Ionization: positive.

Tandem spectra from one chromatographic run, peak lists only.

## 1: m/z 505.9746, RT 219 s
504.2854 , 5; 504.1967 , 4; 503.2598 , 7; 487.2609 , 5; 471.2731 , 4; 468.2977 , 5; 309.1883 , 9; 283.1696 , 6; 276.1555 , 6; 243.1507 , 16; 241.1043 , 5; 232.1334 , 4; 221.1396 , 27; 199.1259 , 21; 191.7694 , 5; 190.1180 , 7; 188.0966 , 4; 177.1125 , 72; 168.1071 , 8; 166.0912 , 13; 164.1066 , 5; 155.0991 , 50; 146.0945 , 25; 144.0759 , 11; 143.1046 , 5; 134.0904 , 8; 133.0855 , 100; 124.0799 , 25; 113.0581 , 5; 111.0722 , 11; 102.0683 , 32; 90.0623 , 9; 89.0597 , 62; 87.0429 , 7; 80.0529 , 11

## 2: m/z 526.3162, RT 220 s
523.3311 , 14; 523.2619 , 31; 520.9622 , 17; 509.3607 , 13; 507.2811 , 13; 489.2602 , 14; 428.0980 , 15; 406.1896 , 15; 403.0542 , 12; 393.1818 , 12; 360.2225 , 13; 350.1987 , 12; 349.1930 , 16; 279.1426 , 14; 273.1537 , 13; 254.1441 , 16; 245.1387 , 16; 235.7973 , 18; 232.1265 , 31; 221.1405 , 36; 212.1277 , 14; 210.1190 , 12; 199.1335 , 12; 188.1053 , 35; 177.1143 , 52; 175.0947 , 14; 173.0985 , 20; 166.0895 , 50; 158.0891 , 13; 155.1007 , 31; 146.0939 , 44; 144.0773 , 37; 137.0647 , 14; 133.0857 , 100; 111.0785 , 15; 89.0603 , 65

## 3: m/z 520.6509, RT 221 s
519.1263 , 13; 518.3185 , 10; 515.9456 , 9; 422.1180 , 9; 415.2574 , 10; 407.1849 , 9; 346.2354 , 9; 333.1766 , 10; 319.1495 , 9; 293.1653 , 11; 293.1392 , 9; 267.1625 , 9; 265.1724 , 22; 247.0909 , 9; 245.1930 , 9; 236.1291 , 10; 221.1408 , 15; 199.1257 , 34; 188.1111 , 17; 187.0979 , 12; 177.1117 , 63; 175.1129 , 12; 168.1095 , 9; 163.0798 , 9; 155.0997 , 61; 146.0938 , 11; 133.0855 , 100; 131.0710 , 19; 124.0811 , 62; 123.0795 , 10; 111.0730 , 12; 108.0824 , 10; 102.0684 , 44; 89.0588 , 88; 87.0410 , 24; 80.0485 , 15

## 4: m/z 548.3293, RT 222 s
546.2891 , 13; 545.3097 , 16; 537.7911 , 15; 533.3069 , 16; 491.2850 , 13; 482.2600 , 15; 395.1829 , 14; 387.1310 , 13; 367.1124 , 13; 323.1749 , 14; 309.2282 , 15; 295.1622 , 13; 276.1554 , 23; 268.1431 , 13; 254.1430 , 25; 251.1734 , 15; 251.1334 , 13; 235.1499 , 13; 221.1259 , 22; 210.1164 , 29; 209.1120 , 13; 207.0914 , 17; 199.1267 , 42; 192.1129 , 13; 188.1021 , 32; 180.1104 , 14; 177.1120 , 46; 175.0967 , 18; 168.1170 , 14; 166.0904 , 30; 162.0991 , 14; 156.0104 , 12; 155.0990 , 23; 144.0757 , 29; 133.0846 , 100; 89.0593 , 49

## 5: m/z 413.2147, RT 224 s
413.2117 , 100; 411.2472 , 8; 411.2078 , 8; 411.1523 , 6; 395.2597 , 5; 393.2254 , 5; 377.2333 , 10; 359.2661 , 6; 357.1040 , 4; 335.6597 , 4; 313.0486 , 4; 284.0882 , 4; 277.1532 , 4; 257.1416 , 4; 255.0905 , 6; 254.1270 , 4; 253.1098 , 6; 239.1537 , 7; 239.1271 , 4; 239.0820 , 4; 227.1266 , 9; 223.1647 , 5; 205.1180 , 4; 190.1302 , 8; 178.0394 , 4; 171.0965 , 4; 165.0901 , 5; 164.1201 , 5; 161.0566 , 4; 153.0874 , 4; 133.0831 , 7; 99.0807 , 4; 89.0590 , 5; 87.0445 , 5; 83.0862 , 4; 83.0501 , 7

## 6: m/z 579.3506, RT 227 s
579.3541 , 95; 577.3411 , 53; 577.3133 , 33; 577.2466 , 11; 576.6470 , 10; 576.3257 , 19; 510.0641 , 11; 469.3163 , 10; 463.2625 , 11; 426.2163 , 12; 405.6671 , 12; 380.2521 , 11; 309.1925 , 25; 287.0724 , 10; 265.1632 , 24; 251.1737 , 13; 245.1304 , 10; 243.1608 , 17; 235.1251 , 10; 232.1194 , 11; 221.1370 , 25; 220.0839 , 12; 211.1405 , 10; 199.1257 , 28; 184.0943 , 12; 184.0720 , 48; 177.1147 , 40; 177.0910 , 15; 155.1008 , 39; 153.0553 , 11; 146.0931 , 25; 133.0854 , 100; 124.0792 , 30; 113.0591 , 12; 102.0708 , 11; 89.0587 , 58

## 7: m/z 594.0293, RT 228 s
592.2889 , 23; 591.3146 , 48; 579.3116 , 9; 555.3432 , 12; 417.1576 , 16; 406.7273 , 10; 381.1962 , 11; 353.2086 , 22; 353.1636 , 9; 309.1320 , 10; 307.1822 , 10; 276.1550 , 17; 267.1426 , 9; 265.1611 , 9; 245.1367 , 11; 243.1515 , 34; 221.1380 , 43; 210.1140 , 11; 208.1334 , 12; 199.1269 , 79; 190.1179 , 14; 188.0980 , 11; 184.0707 , 24; 179.0650 , 13; 177.1119 , 87; 175.0982 , 26; 168.1083 , 25; 165.0665 , 11; 155.0984 , 22; 146.0928 , 11; 144.0767 , 16; 133.0855 , 100; 131.0761 , 9; 102.0676 , 27; 99.0833 , 9; 89.0605 , 39

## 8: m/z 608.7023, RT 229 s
606.3277 , 35; 605.3525 , 12; 603.3115 , 12; 593.3726 , 10; 573.3483 , 11; 571.3660 , 11; 519.2375 , 12; 459.2329 , 12; 416.2335 , 12; 380.2361 , 11; 371.2318 , 12; 331.2074 , 11; 306.6663 , 12; 298.1683 , 10; 289.1687 , 14; 267.1205 , 12; 260.0539 , 10; 243.1563 , 13; 236.1261 , 15; 221.1379 , 34; 219.1136 , 10; 199.1680 , 11; 199.1269 , 75; 190.1199 , 26; 178.1121 , 12; 177.1122 , 71; 166.0899 , 14; 155.1012 , 47; 146.0954 , 42; 134.0900 , 22; 133.0849 , 99; 124.0802 , 27; 111.0595 , 13; 91.0644 , 15; 89.0600 , 100; 80.0557 , 18

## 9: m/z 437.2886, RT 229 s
437.2855 , 100; 435.2643 , 43; 435.2379 , 44; 434.7621 , 3; 421.2649 , 3; 420.2878 , 3; 419.2893 , 4; 419.2112 , 4; 417.2454 , 6; 416.2154 , 3; 391.2224 , 3; 379.1649 , 3; 378.2373 , 3; 377.1873 , 3; 363.2134 , 7; 335.2152 , 4; 335.1924 , 4; 287.2138 , 5; 285.1549 , 3; 263.1678 , 5; 251.1187 , 4; 171.1209 , 3; 169.0493 , 3; 161.0566 , 3; 159.1173 , 3; 155.1049 , 3; 149.0847 , 3; 147.1206 , 3; 145.0660 , 4; 137.0628 , 3; 133.1038 , 4; 133.0891 , 3; 123.0408 , 3; 102.0653 , 3; 89.0621 , 3; 88.0723 , 3

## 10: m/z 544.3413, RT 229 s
526.2964 , 38; 523.3264 , 45; 504.8253 , 40; 502.7396 , 39; 479.0907 , 46; 475.1662 , 34; 473.3415 , 45; 453.3121 , 38; 446.3022 , 43; 367.2065 , 56; 317.2149 , 34; 306.0938 , 39; 303.0541 , 43; 265.1057 , 49; 241.1997 , 34; 237.1369 , 38; 229.1449 , 38; 228.1453 , 38; 221.1555 , 46; 209.1540 , 49; 191.1341 , 49; 187.0856 , 64; 181.1555 , 34; 181.1264 , 33; 177.1106 , 93; 159.1170 , 37; 159.0834 , 37; 147.0910 , 52; 143.0755 , 33; 141.0857 , 33; 133.0856 , 100; 131.1049 , 36; 102.0659 , 37; 91.0563 , 47; 89.0595 , 80; 83.0516 , 53

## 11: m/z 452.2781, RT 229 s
452.2724 , 100; 450.2551 , 38; 450.2248 , 29; 450.1406 , 17; 449.2509 , 58; 443.2162 , 17; 433.2529 , 26; 431.2561 , 16; 394.2437 , 18; 393.2095 , 17; 393.1938 , 14; 392.2102 , 21; 391.2589 , 25; 356.0933 , 16; 336.1953 , 17; 335.1892 , 45; 293.1688 , 15; 280.1536 , 19; 267.0845 , 15; 247.0969 , 19; 243.1482 , 14; 237.1479 , 17; 227.0958 , 15; 221.1382 , 15; 219.1147 , 14; 193.0818 , 14; 193.0520 , 17; 163.0754 , 14; 151.0840 , 17; 149.0997 , 17; 143.1027 , 17; 142.0820 , 16; 124.0842 , 25; 102.0669 , 18; 83.0855 , 15; 77.0576 , 16

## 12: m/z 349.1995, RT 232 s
349.1977 , 100; 347.6977 , 3; 347.1756 , 10; 335.2304 , 2; 333.2023 , 5; 327.1393 , 2; 323.1577 , 2; 312.1165 , 3; 303.1983 , 2; 299.1707 , 3; 289.1942 , 3; 279.1389 , 3; 264.1093 , 3; 261.1077 , 3; 258.1979 , 3; 251.0847 , 2; 235.2054 , 2; 230.0205 , 2; 224.0607 , 2; 221.1333 , 4; 215.8253 , 3; 207.1348 , 2; 195.0959 , 4; 195.0767 , 2; 187.0844 , 3; 180.0734 , 2; 177.0870 , 3; 151.1037 , 3; 149.0980 , 3; 146.0720 , 3; 145.0617 , 2; 139.0748 , 2; 111.0771 , 3; 109.0636 , 3; 99.0813 , 5; 85.0641 , 2

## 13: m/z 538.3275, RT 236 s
536.3198 , 25; 536.2614 , 11; 535.3217 , 100; 535.2801 , 18; 520.2964 , 7; 518.3069 , 8; 481.2531 , 8; 444.7106 , 8; 420.2384 , 8; 410.7157 , 6; 337.1639 , 7; 335.1856 , 10; 321.1272 , 8; 265.1772 , 7; 236.1289 , 6; 232.1439 , 7; 227.1632 , 7; 213.7906 , 10; 210.1137 , 8; 191.1307 , 8; 188.1055 , 13; 178.1149 , 6; 177.1141 , 27; 168.1078 , 11; 155.1153 , 6; 147.0458 , 6; 137.0955 , 6; 133.0854 , 19; 127.0777 , 9; 124.9984 , 6; 124.0810 , 23; 123.1176 , 6; 115.0714 , 6; 102.0713 , 13; 89.0586 , 17; 80.0512 , 8

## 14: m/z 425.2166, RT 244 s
425.2123 , 100; 423.2799 , 11; 423.2422 , 23; 423.1981 , 17; 422.7240 , 23; 422.2910 , 10; 415.1766 , 8; 393.2704 , 12; 389.2498 , 7; 319.1828 , 8; 314.1350 , 10; 283.1666 , 13; 267.1364 , 7; 259.0630 , 13; 247.1662 , 10; 245.1238 , 9; 243.1425 , 9; 236.1364 , 9; 227.1567 , 9; 225.0760 , 8; 223.1653 , 7; 199.0986 , 8; 181.1125 , 9; 180.0748 , 8; 170.0186 , 10; 167.0395 , 7; 163.1117 , 10; 155.1043 , 9; 147.1174 , 10; 146.0624 , 8; 143.1041 , 14; 133.0790 , 8; 127.1135 , 8; 111.0825 , 7; 99.0777 , 9; 95.0873 , 8

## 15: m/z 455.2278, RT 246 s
455.2249 , 100; 453.2831 , 7; 453.2474 , 5; 453.1976 , 11; 452.2698 , 8; 439.2983 , 5; 435.2760 , 6; 435.2354 , 3; 391.1597 , 5; 371.1856 , 6; 338.1224 , 6; 289.1418 , 5; 287.1293 , 4; 268.1131 , 4; 253.1571 , 4; 249.1544 , 5; 243.1273 , 4; 238.0042 , 4; 223.1579 , 4; 219.0712 , 3; 215.0891 , 4; 213.1552 , 4; 211.0933 , 6; 208.0720 , 4; 207.1343 , 5; 189.1169 , 5; 187.1058 , 3; 170.1251 , 5; 167.1041 , 4; 167.0757 , 3; 165.1203 , 4; 161.0538 , 6; 158.0185 , 4; 154.0836 , 4; 123.1148 , 5; 121.0956 , 5

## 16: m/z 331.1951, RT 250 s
320.1479 , 57; 315.2608 , 41; 315.1981 , 63; 313.0876 , 36; 311.1841 , 44; 310.0693 , 35; 301.1875 , 36; 296.2017 , 36; 293.2033 , 38; 285.1899 , 59; 267.1902 , 44; 245.0959 , 36; 241.1972 , 33; 239.1771 , 51; 230.1498 , 36; 229.1205 , 76; 225.1362 , 35; 221.1190 , 60; 221.0455 , 35; 215.1037 , 100; 214.1496 , 44; 203.0980 , 87; 201.1245 , 38; 199.1514 , 52; 193.1185 , 35; 183.0924 , 40; 167.0627 , 36; 161.0950 , 79; 159.0775 , 87; 145.0242 , 54; 138.0658 , 63; 137.0614 , 43; 133.0968 , 38; 125.0957 , 90; 123.0942 , 33; 109.0977 , 35

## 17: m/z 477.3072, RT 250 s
475.2963 , 44; 475.2632 , 100; 474.3298 , 8; 474.2824 , 10; 474.2515 , 9; 458.2402 , 7; 457.2472 , 7; 457.1959 , 18; 392.2215 , 9; 387.2291 , 8; 381.2768 , 9; 375.1942 , 8; 347.1122 , 8; 339.1370 , 7; 336.0912 , 8; 251.0893 , 9; 231.0820 , 9; 225.1267 , 7; 220.1578 , 11; 219.1212 , 7; 210.1142 , 7; 177.1148 , 12; 175.1176 , 8; 173.1013 , 7; 171.1180 , 9; 169.1048 , 6; 159.0787 , 8; 155.0987 , 9; 154.0962 , 9; 153.0923 , 8; 143.0867 , 10; 141.0216 , 7; 133.1064 , 6; 127.0724 , 14; 115.0962 , 8; 103.0664 , 7

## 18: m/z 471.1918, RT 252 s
471.1922 , 100; 469.2548 , 23; 468.2739 , 18; 455.2212 , 18; 453.2697 , 9; 453.1693 , 10; 416.3531 , 12; 301.0943 , 19; 299.0443 , 8; 283.0913 , 15; 281.1495 , 10; 271.0838 , 7; 263.0833 , 23; 255.1610 , 11; 250.1446 , 10; 245.1384 , 10; 245.0721 , 14; 241.1748 , 8; 227.1258 , 27; 227.0599 , 7; 206.1145 , 8; 196.1324 , 7; 185.1225 , 8; 183.1004 , 13; 176.1097 , 8; 171.1147 , 10; 167.1085 , 8; 157.1196 , 7; 157.0146 , 7; 151.1119 , 9; 149.0977 , 13; 141.0934 , 13; 133.0612 , 7; 125.0589 , 8; 99.0449 , 20; 89.0575 , 10

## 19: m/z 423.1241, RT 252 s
423.1286 , 89; 421.2545 , 100; 421.2175 , 85; 407.2442 , 25; 403.1734 , 16; 385.2155 , 25; 379.1434 , 18; 346.6652 , 21; 343.0947 , 20; 292.1160 , 15; 287.0233 , 43; 286.0259 , 27; 285.0226 , 68; 266.1512 , 22; 262.0972 , 21; 253.1377 , 15; 251.1302 , 16; 235.1285 , 35; 227.1278 , 28; 225.1446 , 24; 211.0959 , 24; 207.1059 , 23; 205.1201 , 21; 200.1408 , 15; 189.1320 , 24; 165.0870 , 24; 161.1346 , 25; 159.1141 , 24; 156.0095 , 37; 147.1190 , 15; 139.1109 , 40; 125.0938 , 22; 109.1005 , 21; 99.0427 , 19; 87.0777 , 17; 79.0554 , 14

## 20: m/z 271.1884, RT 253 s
271.1892 , 100; 265.0807 , 7; 261.0531 , 5; 251.2154 , 6; 250.1104 , 6; 245.0997 , 9; 237.1847 , 5; 235.1660 , 6; 228.9911 , 6; 215.0613 , 4; 213.1453 , 5; 211.0695 , 4; 204.0742 , 9; 194.0195 , 9; 181.0378 , 5; 173.0465 , 7; 156.0781 , 7; 153.0320 , 6; 151.1472 , 5; 145.0999 , 5; 138.0641 , 7; 131.0031 , 4; 127.1208 , 6; 112.1202 , 8; 111.1150 , 15; 97.1029 , 5; 97.0676 , 5; 95.0845 , 5; 93.0716 , 6; 83.0459 , 7

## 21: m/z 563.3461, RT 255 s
561.3404 , 100; 561.1887 , 10; 560.3260 , 9; 554.3382 , 13; 545.3441 , 10; 503.1933 , 8; 475.3043 , 9; 465.2808 , 9; 445.2662 , 18; 420.2534 , 10; 387.2411 , 19; 367.1931 , 12; 349.1870 , 9; 320.1859 , 10; 309.1696 , 19; 301.1573 , 8; 301.1250 , 11; 295.1880 , 17; 279.1577 , 10; 254.1490 , 9; 239.1660 , 9; 235.1062 , 11; 221.1436 , 14; 217.1242 , 12; 197.0813 , 8; 191.1263 , 14; 189.1180 , 9; 187.1112 , 13; 173.1206 , 13; 165.0537 , 9; 162.1098 , 10; 139.0780 , 13; 133.0880 , 11; 125.0931 , 9; 124.0779 , 10; 104.0786 , 9

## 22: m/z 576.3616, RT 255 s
574.3574 , 91; 574.3292 , 90; 573.3644 , 100; 573.3132 , 58; 571.5574 , 43; 563.3757 , 32; 561.3646 , 41; 558.3659 , 35; 541.2847 , 35; 522.3264 , 44; 489.2480 , 43; 463.2664 , 48; 461.2597 , 35; 450.3055 , 30; 445.2639 , 34; 437.2300 , 40; 396.6551 , 38; 394.1973 , 34; 391.1981 , 42; 375.2005 , 32; 331.1528 , 33; 246.1444 , 37; 225.0797 , 36; 215.1380 , 39; 199.1366 , 45; 195.1085 , 30; 175.0967 , 64; 167.1022 , 31; 144.0780 , 35; 143.1083 , 30; 133.0847 , 47; 125.0930 , 33; 124.0807 , 49; 121.0667 , 39; 109.0526 , 34; 81.0695 , 54

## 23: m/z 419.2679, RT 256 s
419.2711 , 100; 417.2575 , 51; 417.2224 , 33; 416.6964 , 10; 408.7197 , 13; 403.2785 , 10; 403.1734 , 9; 402.2522 , 25; 401.2528 , 88; 399.2339 , 11; 385.2198 , 9; 383.2522 , 21; 360.2351 , 13; 337.6669 , 10; 329.1736 , 10; 315.1390 , 10; 261.1491 , 22; 260.1500 , 10; 259.1486 , 16; 255.0952 , 13; 249.1099 , 17; 242.1483 , 11; 241.1464 , 15; 231.1636 , 21; 228.1282 , 12; 227.1283 , 16; 217.1451 , 33; 199.1323 , 18; 189.1123 , 16; 183.0986 , 13; 171.1063 , 9; 145.0127 , 12; 125.0963 , 15; 101.0580 , 14; 97.1026 , 14; 84.0820 , 11

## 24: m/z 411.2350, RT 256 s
411.2349 , 100; 409.2604 , 20; 409.2190 , 31; 409.1852 , 25; 386.1919 , 12; 379.2864 , 10; 376.2499 , 11; 375.2164 , 15; 351.2206 , 11; 324.6744 , 10; 285.1099 , 12; 279.1933 , 9; 279.1581 , 10; 267.1399 , 17; 249.1832 , 11; 245.1642 , 11; 243.0613 , 17; 239.1902 , 11; 239.1452 , 11; 237.1258 , 11; 231.1194 , 13; 231.0990 , 10; 227.1683 , 10; 218.1020 , 11; 193.1201 , 10; 173.1314 , 14; 169.1290 , 9; 165.1244 , 13; 165.0942 , 16; 161.1290 , 9; 155.1039 , 10; 153.0930 , 11; 151.1190 , 9; 121.1018 , 10; 111.0779 , 13; 99.0440 , 10

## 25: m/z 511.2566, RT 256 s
511.2502 , 100; 509.3085 , 23; 509.2745 , 30; 509.2282 , 14; 508.3039 , 9; 508.2572 , 15; 498.2950 , 8; 491.3134 , 11; 485.1770 , 9; 479.3235 , 13; 476.2959 , 10; 473.3266 , 24; 445.6680 , 10; 416.2447 , 9; 393.2285 , 9; 390.2696 , 10; 377.2060 , 10; 367.1884 , 12; 289.1792 , 15; 233.1526 , 11; 227.1720 , 10; 227.1261 , 9; 192.0934 , 12; 179.1056 , 9; 177.1266 , 10; 173.0761 , 9; 170.1275 , 14; 161.1303 , 10; 154.9855 , 9; 135.1260 , 10; 129.0932 , 10; 125.0971 , 10; 117.0903 , 11; 99.0794 , 22; 99.0444 , 16; 96.0911 , 10

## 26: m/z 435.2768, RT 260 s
435.2710 , 100; 433.2588 , 42; 433.0909 , 4; 418.2534 , 5; 417.2642 , 3; 416.2987 , 3; 415.2379 , 4; 403.2643 , 4; 399.2406 , 5; 359.2517 , 2; 357.2256 , 2; 341.2125 , 2; 335.1811 , 7; 333.1204 , 3; 331.1713 , 3; 329.1171 , 3; 325.1686 , 3; 320.1790 , 4; 309.0947 , 3; 273.1562 , 3; 261.1076 , 2; 253.1583 , 3; 242.0375 , 3; 239.0951 , 2; 232.1260 , 3; 227.1301 , 3; 221.1273 , 3; 200.1084 , 4; 192.8865 , 2; 179.1419 , 2; 151.0070 , 3; 135.1398 , 2; 135.1115 , 4; 135.0821 , 3; 123.1141 , 3; 121.1040 , 3

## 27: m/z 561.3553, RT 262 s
559.3249 , 100; 553.3237 , 20; 522.8588 , 22; 505.3108 , 21; 487.3083 , 21; 487.2738 , 33; 483.2203 , 21; 447.2759 , 18; 401.1790 , 16; 369.2392 , 18; 353.6645 , 19; 351.2546 , 17; 323.1727 , 17; 323.1346 , 17; 301.2217 , 20; 279.0937 , 17; 267.1450 , 16; 265.1404 , 16; 264.1373 , 19; 257.1676 , 25; 250.1512 , 24; 203.1311 , 30; 195.1595 , 20; 189.1244 , 19; 187.0895 , 19; 169.0887 , 19; 161.0980 , 16; 159.1262 , 16; 153.1046 , 20; 143.1075 , 16; 139.0660 , 16; 127.1050 , 20; 125.0955 , 29; 122.1103 , 22; 99.0436 , 19; 81.0339 , 17

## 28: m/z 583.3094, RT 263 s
583.3047 , 100; 581.3541 , 51; 581.3057 , 30; 581.2376 , 11; 580.3555 , 63; 564.3262 , 12; 558.0143 , 20; 548.3421 , 13; 536.2094 , 10; 498.0095 , 9; 494.0374 , 8; 491.2950 , 13; 465.2699 , 8; 457.6557 , 9; 434.1976 , 10; 391.8959 , 10; 381.2217 , 14; 380.2494 , 9; 339.1837 , 10; 335.2579 , 9; 323.1761 , 11; 238.1143 , 9; 230.1462 , 9; 203.1137 , 10; 191.0400 , 9; 180.0812 , 9; 178.1059 , 9; 177.1103 , 12; 173.1328 , 11; 168.1158 , 8; 156.0089 , 11; 123.1184 , 8; 123.0798 , 15; 115.0795 , 11; 97.0600 , 9; 87.0328 , 9

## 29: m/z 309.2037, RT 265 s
309.2049 , 100; 307.1810 , 8; 302.6809 , 10; 292.2030 , 10; 291.1950 , 29; 289.2027 , 7; 283.0897 , 9; 280.1036 , 8; 275.1618 , 8; 273.1876 , 6; 263.0990 , 9; 255.0869 , 6; 249.1356 , 9; 237.0924 , 6; 230.7484 , 6; 227.1774 , 7; 217.1255 , 8; 217.0788 , 6; 201.1302 , 15; 194.1163 , 7; 193.1149 , 6; 190.1544 , 6; 189.0632 , 9; 184.1395 , 11; 183.0309 , 7; 173.0129 , 7; 165.0886 , 8; 164.0284 , 8; 158.1068 , 6; 139.0695 , 8; 130.0790 , 6; 123.1151 , 8; 122.8298 , 9; 112.0834 , 6; 109.0564 , 6; 105.0664 , 8

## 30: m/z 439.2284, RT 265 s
439.2329 , 100; 437.3234 , 9; 437.2795 , 16; 437.2258 , 15; 437.1875 , 15; 436.2712 , 7; 428.7321 , 6; 421.3290 , 6; 421.2297 , 8; 412.6993 , 8; 401.2713 , 11; 395.1184 , 9; 382.2540 , 7; 378.1700 , 7; 369.2310 , 7; 356.2504 , 6; 300.1797 , 6; 294.1164 , 9; 281.1569 , 6; 281.0977 , 6; 251.1240 , 14; 235.1478 , 8; 229.1193 , 8; 225.1128 , 7; 223.1340 , 10; 197.1121 , 9; 151.1128 , 6; 151.0933 , 6; 146.9565 , 8; 145.0248 , 6; 137.0244 , 6; 135.0801 , 7; 131.0848 , 6; 127.0772 , 12; 125.0967 , 7; 124.0882 , 7

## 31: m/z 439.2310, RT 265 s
439.2286 , 100; 437.2816 , 10; 437.2248 , 7; 437.1473 , 6; 436.2662 , 12; 431.6747 , 5; 423.1201 , 5; 421.2498 , 6; 421.2036 , 4; 419.2508 , 4; 403.2130 , 5; 395.2420 , 6; 383.2553 , 4; 318.1382 , 4; 312.1268 , 6; 294.1160 , 10; 293.1049 , 4; 283.1559 , 7; 267.1181 , 4; 246.1408 , 7; 244.1011 , 6; 239.1740 , 5; 211.0961 , 6; 199.1118 , 6; 181.1209 , 6; 181.0558 , 5; 171.1003 , 5; 160.1073 , 4; 146.0615 , 4; 139.1084 , 4; 138.0922 , 4; 133.0834 , 4; 128.0731 , 4; 114.0544 , 4; 109.1025 , 8; 95.0416 , 5

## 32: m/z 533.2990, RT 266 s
531.2984 , 100; 531.2573 , 23; 530.3300 , 18; 530.2963 , 18; 517.3120 , 18; 515.2927 , 26; 499.2942 , 30; 497.3103 , 46; 481.2799 , 18; 415.2197 , 21; 401.2178 , 22; 393.2231 , 29; 373.2230 , 90; 359.2090 , 28; 356.2117 , 18; 349.1967 , 26; 309.1974 , 27; 277.1738 , 30; 272.1651 , 19; 260.1268 , 19; 228.1291 , 19; 216.1122 , 18; 213.1137 , 20; 205.0885 , 22; 203.1094 , 21; 202.0896 , 18; 193.1182 , 21; 187.1331 , 17; 173.0663 , 19; 163.0249 , 21; 157.0876 , 21; 137.1007 , 18; 124.0793 , 17; 99.0413 , 24; 89.0583 , 23; 88.0604 , 17

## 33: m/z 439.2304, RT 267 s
439.2317 , 100; 437.2841 , 21; 437.2599 , 13; 437.2096 , 21; 436.2791 , 7; 436.2391 , 5; 436.2031 , 5; 430.2213 , 5; 423.1205 , 10; 417.2443 , 5; 403.8911 , 5; 402.2352 , 6; 401.2516 , 6; 393.7161 , 6; 342.1793 , 5; 341.6915 , 5; 319.1955 , 5; 307.1612 , 5; 301.0419 , 8; 294.1221 , 5; 268.1279 , 5; 266.0979 , 5; 259.0255 , 5; 257.1351 , 5; 250.1492 , 7; 245.0352 , 6; 213.1626 , 6; 213.1174 , 6; 189.1298 , 7; 179.0774 , 6; 173.0935 , 7; 159.1159 , 7; 159.0751 , 6; 153.0922 , 5; 146.0918 , 5; 124.0804 , 6

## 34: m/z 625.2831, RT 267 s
623.0303 , 23; 622.0285 , 100; 558.0169 , 4; 540.0074 , 11; 477.9890 , 4; 475.9929 , 3; 455.9889 , 2; 413.9741 , 3; 393.9702 , 5; 331.9543 , 3; 290.9260 , 2; 289.9414 , 2; 269.9362 , 3; 267.9402 , 3; 247.9323 , 3; 246.9208 , 3; 245.9370 , 4; 243.9431 , 3

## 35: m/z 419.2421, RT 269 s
419.2445 , 100; 417.2601 , 19; 417.2253 , 26; 417.1874 , 6; 402.2715 , 4; 401.2604 , 8; 400.2355 , 14; 399.2365 , 24; 382.2328 , 4; 381.2669 , 9; 377.2608 , 4; 375.2735 , 6; 375.1451 , 4; 363.2227 , 4; 361.2414 , 5; 327.1053 , 5; 320.2205 , 4; 307.1644 , 5; 297.1942 , 4; 245.1343 , 14; 237.1013 , 4; 233.1159 , 7; 229.1433 , 4; 227.1281 , 17; 193.1196 , 4; 187.0339 , 4; 173.0596 , 4; 171.1043 , 8; 163.0745 , 5; 133.1022 , 7; 129.0485 , 7; 128.0607 , 4; 110.1111 , 4; 109.1056 , 4; 93.0764 , 4; 81.0686 , 4

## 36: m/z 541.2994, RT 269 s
541.2945 , 100; 539.3867 , 9; 539.2827 , 33; 539.2404 , 15; 538.3084 , 18; 538.2730 , 12; 523.3596 , 12; 507.3644 , 18; 503.3510 , 12; 497.0296 , 9; 459.2433 , 9; 427.2463 , 9; 418.2486 , 10; 415.2076 , 10; 405.2250 , 9; 400.2311 , 17; 390.2664 , 11; 369.2143 , 11; 357.2010 , 10; 327.1838 , 10; 325.0738 , 13; 319.1953 , 12; 284.1488 , 10; 271.1365 , 9; 268.1486 , 11; 263.1466 , 9; 211.1626 , 11; 209.1519 , 10; 180.0843 , 9; 143.1084 , 11; 133.0936 , 14; 127.1113 , 21; 126.0988 , 10; 125.0931 , 24; 117.0911 , 13; 115.0769 , 11

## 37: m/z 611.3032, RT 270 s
611.3017 , 100; 609.5657 , 5; 609.3622 , 32; 609.3253 , 34; 608.3477 , 12; 608.3203 , 13; 600.6722 , 5; 595.6647 , 5; 593.3411 , 7; 591.3598 , 7; 577.3051 , 7; 573.2590 , 5; 551.7264 , 5; 437.2167 , 9; 423.2000 , 5; 409.2278 , 6; 403.1790 , 5; 381.1836 , 5; 330.1940 , 5; 301.0967 , 5; 292.1567 , 5; 290.1534 , 6; 274.1526 , 6; 269.1420 , 7; 267.1282 , 5; 259.0573 , 5; 251.1373 , 6; 233.0767 , 6; 207.1339 , 5; 181.1270 , 5; 161.0942 , 5; 145.0887 , 5; 124.0808 , 6; 123.0444 , 5; 101.1008 , 5; 89.0613 , 11

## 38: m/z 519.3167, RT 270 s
517.3076 , 100; 517.2542 , 51; 516.2712 , 17; 511.2437 , 17; 503.3634 , 20; 502.3050 , 24; 501.3092 , 33; 500.3488 , 23; 483.2975 , 39; 481.2842 , 21; 478.2702 , 19; 465.2567 , 22; 431.2392 , 20; 425.0815 , 23; 405.2463 , 18; 395.8990 , 21; 387.2389 , 37; 373.2358 , 26; 359.2014 , 57; 341.1829 , 24; 319.1976 , 28; 317.1529 , 18; 283.1585 , 32; 278.1476 , 23; 242.0809 , 16; 224.1118 , 20; 217.1488 , 23; 216.1333 , 17; 215.1442 , 26; 213.1046 , 21; 210.1191 , 17; 167.0386 , 18; 164.0633 , 16; 149.0116 , 23; 113.0605 , 17; 109.1022 , 17

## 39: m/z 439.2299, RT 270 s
439.2294 , 100; 437.2638 , 10; 437.2130 , 7; 436.2110 , 5; 423.2358 , 5; 423.1251 , 8; 421.2592 , 5; 370.7008 , 6; 363.1109 , 4; 312.1267 , 9; 305.1661 , 4; 295.2084 , 5; 255.1542 , 5; 253.1465 , 4; 251.0506 , 4; 249.1664 , 5; 246.1526 , 11; 231.1292 , 6; 219.1257 , 9; 219.0479 , 5; 209.1215 , 7; 189.0856 , 4; 186.0080 , 5; 185.1059 , 4; 184.0815 , 6; 178.0566 , 4; 149.0940 , 10; 148.0758 , 4; 145.1092 , 6; 141.0939 , 4; 139.1136 , 11; 127.1068 , 5; 121.1002 , 4; 113.0569 , 4; 95.0705 , 5; 89.0676 , 6

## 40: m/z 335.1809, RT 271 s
335.1818 , 100; 333.2101 , 42; 333.1606 , 9; 325.1603 , 12; 325.0794 , 14; 320.2042 , 11; 319.1980 , 10; 317.2130 , 14; 315.2751 , 21; 315.2351 , 10; 306.2182 , 13; 273.1338 , 19; 271.2088 , 10; 235.0956 , 12; 231.1284 , 9; 221.1248 , 13; 221.0454 , 10; 216.1280 , 12; 211.0932 , 16; 209.2008 , 10; 207.1462 , 11; 200.0636 , 13; 189.0571 , 13; 173.1387 , 16; 171.0079 , 10; 157.1041 , 9; 154.1189 , 14; 135.1156 , 18; 135.0819 , 12; 109.0668 , 24; 99.0872 , 12; 79.0523 , 13
